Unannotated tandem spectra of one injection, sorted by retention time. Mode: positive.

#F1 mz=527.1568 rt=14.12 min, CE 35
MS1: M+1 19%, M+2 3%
High: m/z 347.1879 / 365.1776 / 366.2419
Mid: m/z 348.2549 / 467.2289 / 468.2565 / 510.3348
Low: m/z 203.1081 / 367.3358 / 407.4374 / 408.2103 / 491.9230 / 509.3187 / 519.5724

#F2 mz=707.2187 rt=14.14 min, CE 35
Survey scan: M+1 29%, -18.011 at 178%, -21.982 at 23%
High: m/z 365.1986
Low: m/z 516.0268 / 525.1381 / 527.2564 / 545.2684 / 574.6435 / 599.7670 / 638.0273 / 688.2769 / 688.8942

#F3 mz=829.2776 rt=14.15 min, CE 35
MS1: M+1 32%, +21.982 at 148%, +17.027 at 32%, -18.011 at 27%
High: m/z 790.5407
Mid: m/z 339.7523 / 599.5204 / 625.1115 / 655.1638 / 724.0438 / 768.1444
Low: m/z 515.2665 / 548.9445 / 672.6393 / 708.9614 / 792.5892

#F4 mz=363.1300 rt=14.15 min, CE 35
High: m/z 245.2317 / 263.1220 / 273.0685 / 289.2169 / 345.1955
Mid: m/z 216.0955 / 272.1551 / 334.1959 / 344.2002
Low: m/z 171.1190 / 201.0349 / 273.9711 / 312.6914 / 326.8993

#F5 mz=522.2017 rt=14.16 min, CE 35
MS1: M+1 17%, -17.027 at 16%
High: m/z 324.9424 / 485.4135 / 486.2963 / 486.9203 / 503.3301 / 504.2347 / 504.9277
Mid: m/z 179.0641 / 366.2396 / 388.1599 / 511.3980
Low: m/z 343.0128 / 365.2205 / 499.7659

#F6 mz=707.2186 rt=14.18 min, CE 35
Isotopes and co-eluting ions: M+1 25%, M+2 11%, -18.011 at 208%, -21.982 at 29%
High: m/z 365.2675
Low: m/z 329.1298 / 444.1898 / 544.3391 / 551.2525 / 567.8504 / 582.6068 / 639.2704 / 670.9190 / 679.3483 / 696.4714 / 697.5929 / 698.5476

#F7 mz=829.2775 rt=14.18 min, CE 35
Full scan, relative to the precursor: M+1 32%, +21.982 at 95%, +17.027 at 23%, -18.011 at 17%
High: m/z 684.9905 / 723.8194 / 793.0432 / 810.4954
Mid: m/z 289.2898 / 637.1093 / 648.9002 / 655.1450 / 748.4729 / 752.4297 / 755.1522 / 782.6683 / 811.3694
Low: m/z 728.3960

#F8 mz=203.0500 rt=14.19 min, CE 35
High: m/z 184.9778
Mid: m/z 112.9832 / 142.8649 / 173.0631 / 175.0462
Low: m/z 156.9411 / 159.1294 / 173.7883 / 176.9316 / 179.7841 / 183.0185 / 186.1345 / 193.8014

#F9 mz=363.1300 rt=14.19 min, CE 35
High: m/z 263.1333 / 273.1503 / 289.1881 / 345.2040
Mid: m/z 245.2434
Low: m/z 171.0927 / 188.8086 / 200.9673 / 215.1040 / 264.3293 / 328.0791 / 331.7347 / 344.1189 / 346.1129

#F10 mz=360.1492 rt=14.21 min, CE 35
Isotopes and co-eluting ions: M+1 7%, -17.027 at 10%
High: m/z 325.0922
Mid: m/z 342.8363
Low: m/z 270.8340 / 306.8403 / 341.9901

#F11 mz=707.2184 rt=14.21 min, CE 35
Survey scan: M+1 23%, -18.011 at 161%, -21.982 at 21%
High: m/z 365.2220
Low: m/z 545.3676 / 620.7069 / 638.2936 / 647.6203 / 670.8907 / 674.7826

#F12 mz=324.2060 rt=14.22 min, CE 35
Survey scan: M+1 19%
High: m/z 268.2080

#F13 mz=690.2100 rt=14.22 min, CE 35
High: m/z 509.2618 / 527.2589 / 528.2634 / 629.4489 / 630.3867
Mid: m/z 365.1239 / 510.1884 / 529.3453 / 682.1254
Low: m/z 414.3596 / 467.4764 / 517.4819 / 618.4938 / 671.3848

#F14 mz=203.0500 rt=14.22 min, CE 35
High: m/z 112.9785 / 185.0911
Mid: m/z 95.0194 / 142.9839 / 158.0187 / 159.2086 / 166.9830 / 186.1647
Low: m/z 131.0028 / 139.0062 / 157.1314 / 165.1354 / 175.2178

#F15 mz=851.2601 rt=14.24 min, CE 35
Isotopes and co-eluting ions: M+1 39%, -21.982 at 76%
High: m/z 527.2531 / 671.2602 / 689.3022 / 791.3065
Mid: m/z 509.2426
Low: m/z 347.2564 / 365.2438 / 528.1298 / 629.3185 / 672.3262 / 690.2902 / 731.4340 / 792.2986 / 823.6995

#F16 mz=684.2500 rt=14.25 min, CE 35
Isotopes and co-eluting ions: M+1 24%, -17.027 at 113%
High: m/z 528.3416 / 647.9277 / 662.1960
Mid: m/z 324.7152 / 448.9614 / 467.4892 / 522.4454 / 525.9102 / 527.1238 / 569.5355 / 586.2423 / 622.9041 / 629.9282 / 651.6845

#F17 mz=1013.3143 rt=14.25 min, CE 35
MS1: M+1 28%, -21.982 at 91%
High: m/z 689.2633 / 851.3090
Mid: m/z 509.3036 / 671.2969 / 833.4862 / 953.4177
Low: m/z 527.2806 / 629.4100 / 791.2494 / 851.9578 / 881.0796 / 893.5243 / 974.9438

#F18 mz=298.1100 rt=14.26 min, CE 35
High: m/z 152.0319
Mid: m/z 288.9873
Low: m/z 207.9325 / 249.0919 / 252.0887 / 267.1061 / 270.2433 / 279.1135 / 280.1981

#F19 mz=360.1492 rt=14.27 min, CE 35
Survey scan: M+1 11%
High: m/z 324.8622
Low: m/z 162.8759 / 289.0358 / 342.1568 / 342.9434

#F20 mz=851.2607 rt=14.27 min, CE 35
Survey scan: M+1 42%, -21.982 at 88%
High: m/z 509.2504 / 527.3152 / 671.3990 / 689.3378 / 791.3137
Mid: m/z 672.2993 / 690.4984 / 792.2103
Low: m/z 346.9713 / 568.2830 / 599.3324 / 629.4105 / 731.4284 / 832.5024

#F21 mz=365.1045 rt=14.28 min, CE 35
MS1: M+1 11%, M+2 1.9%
High: m/z 203.0576 / 204.0898 / 305.1159 / 306.1595 / 347.1476 / 348.2120
Mid: m/z 185.0065 / 275.2326 / 276.1622
Low: m/z 186.1129 / 245.0543 / 245.9313 / 321.9602 / 335.3423

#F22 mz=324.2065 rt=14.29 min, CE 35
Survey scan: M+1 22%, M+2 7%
High: m/z 268.2256
Low: m/z 211.9022 / 278.3140 / 306.0945 / 307.1172

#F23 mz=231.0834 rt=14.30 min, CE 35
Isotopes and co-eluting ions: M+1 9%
High: m/z 185.0280
Mid: m/z 213.0970
Low: m/z 186.9108 / 198.9517

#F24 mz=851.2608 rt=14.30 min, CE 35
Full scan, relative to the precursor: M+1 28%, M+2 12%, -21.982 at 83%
High: m/z 509.2181 / 671.3664 / 689.3409 / 791.3747
Mid: m/z 347.2637 / 527.2875
Low: m/z 467.4119 / 510.2605 / 528.1740 / 672.7466 / 731.2281 / 761.6412 / 792.4406 / 833.3369

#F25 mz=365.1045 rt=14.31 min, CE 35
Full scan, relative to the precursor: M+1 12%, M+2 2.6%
High: m/z 203.0165 / 204.0774 / 305.0388 / 306.1795 / 347.2063 / 348.1537
Mid: m/z 185.0010 / 276.1419
Low: m/z 186.0921 / 275.2120 / 291.0052 / 328.0345 / 336.0372 / 349.1871

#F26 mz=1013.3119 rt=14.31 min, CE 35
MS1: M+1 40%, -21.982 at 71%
High: m/z 689.4263 / 851.3802 / 953.4673
Mid: m/z 509.3264 / 527.3423 / 671.3577 / 833.4592
Low: m/z 629.4246 / 690.3923 / 893.4539 / 994.7449

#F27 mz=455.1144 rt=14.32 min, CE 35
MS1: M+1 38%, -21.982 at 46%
High: m/z 293.0652
Low: m/z 294.1970 / 329.2832 / 335.1198 / 355.1476 / 408.9977 / 418.7342 / 437.2473

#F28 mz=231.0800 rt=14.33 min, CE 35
High: m/z 185.0827
Mid: m/z 141.1157 / 198.9710 / 201.0315 / 212.9154
Low: m/z 126.9194 / 143.0283 / 214.0473

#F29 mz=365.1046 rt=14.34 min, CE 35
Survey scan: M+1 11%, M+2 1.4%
High: m/z 203.1191 / 204.0634 / 305.1486 / 306.2197 / 347.2017 / 348.2416
Mid: m/z 185.1881 / 186.0989 / 275.1565 / 276.1592
Low: m/z 245.1273 / 318.2241 / 322.1353 / 336.2339

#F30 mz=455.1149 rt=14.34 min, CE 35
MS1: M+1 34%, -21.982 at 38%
High: m/z 293.1156
Low: m/z 275.0189 / 294.0961 / 335.1525 / 355.0628 / 394.8878 / 409.0812 / 417.0193 / 427.2802 / 447.0304

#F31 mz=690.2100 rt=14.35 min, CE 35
High: m/z 509.3663 / 527.3543 / 528.2769 / 629.3378 / 630.4083
Mid: m/z 347.2402 / 365.1738 / 366.2255 / 510.2996
Low: m/z 508.6895 / 529.2125 / 554.7706 / 671.4012 / 672.2203

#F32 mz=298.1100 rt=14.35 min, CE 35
High: m/z 152.0004
Mid: m/z 288.9583
Low: m/z 208.0231 / 249.1258 / 279.3405 / 280.0854

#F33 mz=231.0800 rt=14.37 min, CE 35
High: m/z 185.0100
Mid: m/z 140.9980 / 213.0370
Low: m/z 106.9688 / 152.8488 / 171.1164 / 182.8534 / 186.9651 / 189.1793

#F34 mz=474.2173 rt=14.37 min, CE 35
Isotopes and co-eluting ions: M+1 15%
High: m/z 293.7273 / 324.9232 / 343.1588 / 361.1972 / 456.1038 / 465.3536
Mid: m/z 145.0592 / 163.1898 / 246.1486 / 311.9749 / 356.0538 / 384.2523 / 414.1847 / 447.3701

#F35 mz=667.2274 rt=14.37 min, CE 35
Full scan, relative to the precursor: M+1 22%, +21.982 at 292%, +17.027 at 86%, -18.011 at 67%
High: m/z 215.9219 / 281.0692 / 374.1206 / 467.5052 / 485.4636 / 507.1037 / 520.7324 / 533.3793 / 630.4051 / 631.1686 / 649.0744
Mid: m/z 486.7771 / 547.2985 / 629.4233

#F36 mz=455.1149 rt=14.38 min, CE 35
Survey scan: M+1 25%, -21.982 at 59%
High: m/z 293.0836
Low: m/z 272.2228 / 275.1156 / 294.2567 / 309.2025 / 335.1733 / 355.0452 / 363.2943 / 419.1020 / 436.9598

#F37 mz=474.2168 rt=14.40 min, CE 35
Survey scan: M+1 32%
High: m/z 311.9685 / 325.0894 / 343.1323 / 456.0642
Mid: m/z 266.1806 / 370.2172 / 438.1953 / 455.2966
Low: m/z 245.9123 / 280.1136 / 293.8626 / 326.2043 / 335.9864 / 430.3858

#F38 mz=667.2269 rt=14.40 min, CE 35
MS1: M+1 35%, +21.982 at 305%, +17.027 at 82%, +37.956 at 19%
High: m/z 297.0100 / 386.1660 / 446.4524 / 459.2519 / 474.2856 / 485.3153 / 496.5014 / 545.7901 / 569.1917 / 578.9355 / 609.6324 / 648.9202
Mid: m/z 486.8262 / 592.8973

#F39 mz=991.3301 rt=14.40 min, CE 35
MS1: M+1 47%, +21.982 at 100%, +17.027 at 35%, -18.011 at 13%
High: m/z 753.7255 / 763.0118 / 937.2463

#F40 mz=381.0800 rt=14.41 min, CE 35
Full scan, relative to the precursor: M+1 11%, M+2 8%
High: m/z 249.0784 / 251.0803 / 291.0951 / 362.1029 / 363.0289
Mid: m/z 200.9590 / 234.0428 / 260.9096 / 290.3393 / 293.1797 / 295.9023 / 321.0749 / 337.0779 / 344.7577

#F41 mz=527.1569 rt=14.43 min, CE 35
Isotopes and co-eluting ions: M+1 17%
High: m/z 347.1974 / 365.2378
Mid: m/z 467.2545
Low: m/z 468.3097 / 509.3217

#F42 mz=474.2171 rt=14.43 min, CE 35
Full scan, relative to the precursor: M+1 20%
High: m/z 162.8090 / 324.9089 / 339.8502 / 342.7061 / 456.0395 / 462.4996
Mid: m/z 266.2298 / 311.8436 / 360.9771 / 369.1171 / 384.1700
Low: m/z 293.1292 / 369.9948 / 430.4208

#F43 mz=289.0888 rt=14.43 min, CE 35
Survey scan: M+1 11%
High: m/z 189.0874
Mid: m/z 271.1376 / 280.0446
Low: m/z 171.0956 / 207.8903 / 231.0601 / 242.8887 / 280.7082

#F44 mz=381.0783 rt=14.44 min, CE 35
High: m/z 248.9692 / 291.0159 / 363.0514
Mid: m/z 142.0940 / 183.0753 / 201.0519 / 219.0844 / 261.1743 / 281.0784
Low: m/z 296.8873 / 307.0504 / 332.7301 / 335.0090 / 345.1989

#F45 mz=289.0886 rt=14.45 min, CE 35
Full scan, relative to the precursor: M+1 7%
High: m/z 189.0638
Mid: m/z 171.1226 / 271.0906 / 280.0718
Low: m/z 114.9784 / 198.1006 / 206.8001 / 222.8735 / 231.1170 / 253.0820 / 261.2884

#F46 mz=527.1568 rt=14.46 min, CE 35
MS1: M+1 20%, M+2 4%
High: m/z 347.1498 / 365.1682 / 366.2044
Mid: m/z 348.1454 / 467.3095 / 468.2872 / 509.2900
Low: m/z 510.2371

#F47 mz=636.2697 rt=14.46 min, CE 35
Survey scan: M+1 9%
High: m/z 325.0854
Mid: m/z 270.8936 / 456.2915 / 486.9483 / 531.9844 / 551.8019 / 582.5536 / 597.9830 / 600.2545
Low: m/z 353.2280 / 365.7484 / 386.0591 / 473.6644 / 618.3233

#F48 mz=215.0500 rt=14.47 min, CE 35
High: m/z 196.9700
Low: m/z 126.8369 / 155.1958 / 174.0011 / 179.0121 / 191.8949

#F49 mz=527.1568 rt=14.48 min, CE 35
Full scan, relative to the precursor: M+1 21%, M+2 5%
High: m/z 347.2085 / 365.2486
Mid: m/z 467.2147
Low: m/z 509.2158

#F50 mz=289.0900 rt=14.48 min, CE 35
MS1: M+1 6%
High: m/z 188.9982 / 271.0755
Mid: m/z 280.0898
Low: m/z 171.0728 / 198.8415 / 231.1131

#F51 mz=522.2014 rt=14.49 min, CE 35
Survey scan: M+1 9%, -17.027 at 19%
High: m/z 325.0793 / 486.7537 / 504.6675
Mid: m/z 366.2933 / 485.8852 / 503.4291
Low: m/z 178.9128 / 324.3453 / 342.0041 / 342.8268 / 359.9448 / 386.3812 / 498.2132 / 512.8530

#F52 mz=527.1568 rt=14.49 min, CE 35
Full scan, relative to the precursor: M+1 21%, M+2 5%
High: m/z 347.1752 / 365.1644
Mid: m/z 366.2297 / 467.2706
Low: m/z 348.1178 / 468.3468 / 509.2433 / 510.1641

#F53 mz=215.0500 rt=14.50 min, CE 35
High: m/z 197.0168
Mid: m/z 187.0974
Low: m/z 114.9633 / 116.0236 / 140.8501 / 167.0090 / 169.0357 / 174.0599 / 178.7860 / 183.0680 / 205.8461

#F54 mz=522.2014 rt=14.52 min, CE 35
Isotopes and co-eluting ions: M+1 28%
High: m/z 324.9537 / 486.1522 / 486.8715 / 504.2859
Mid: m/z 356.7615 / 365.1980 / 425.5161 / 475.6735
Low: m/z 179.2313 / 343.1008 / 366.1517 / 377.9249 / 421.6682 / 502.9705

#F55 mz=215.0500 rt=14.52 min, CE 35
High: m/z 197.0168
Mid: m/z 168.9806
Low: m/z 114.9506 / 178.9126

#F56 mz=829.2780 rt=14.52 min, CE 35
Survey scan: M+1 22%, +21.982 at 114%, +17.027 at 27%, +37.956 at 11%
High: m/z 486.8658 / 527.2712 / 561.1265 / 601.5737 / 646.4890 / 654.3089 / 688.0607 / 717.3015 / 724.8160 / 731.0649 / 733.1362
Mid: m/z 541.1961 / 700.1440 / 810.1639

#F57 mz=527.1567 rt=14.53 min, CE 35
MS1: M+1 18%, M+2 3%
High: m/z 347.1664 / 365.1973
Mid: m/z 366.2869 / 467.2783
Low: m/z 348.2263 / 468.3215 / 509.2775 / 510.3422

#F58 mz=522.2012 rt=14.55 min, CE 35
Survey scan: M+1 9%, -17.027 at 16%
High: m/z 324.9437 / 486.2399 / 486.8807 / 504.7783
Mid: m/z 290.1644 / 343.0624 / 365.9061 / 503.4699
Low: m/z 289.1023 / 409.4528 / 432.2796 / 433.2444 / 475.4605 / 484.1137

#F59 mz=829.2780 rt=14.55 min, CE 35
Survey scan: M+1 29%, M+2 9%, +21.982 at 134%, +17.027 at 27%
High: m/z 621.8288 / 648.8972 / 731.0116 / 793.1170
Mid: m/z 248.3061 / 365.3588 / 487.2239 / 630.5423 / 681.5426 / 756.8906 / 799.0727
Low: m/z 637.2001

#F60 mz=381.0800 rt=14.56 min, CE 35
High: m/z 201.0966 / 250.9688 / 281.1525 / 291.0381 / 321.0508 / 363.1030
Mid: m/z 234.9647 / 249.1405 / 264.8763 / 307.2058 / 336.8622 / 343.2361 / 344.8304 / 360.9891

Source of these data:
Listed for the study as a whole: food metagenome, blank sample
Acquired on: LTQ-FT (Thermo Fisher Scientific)
Run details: food: Bread; organism: food metagenome
Dataset: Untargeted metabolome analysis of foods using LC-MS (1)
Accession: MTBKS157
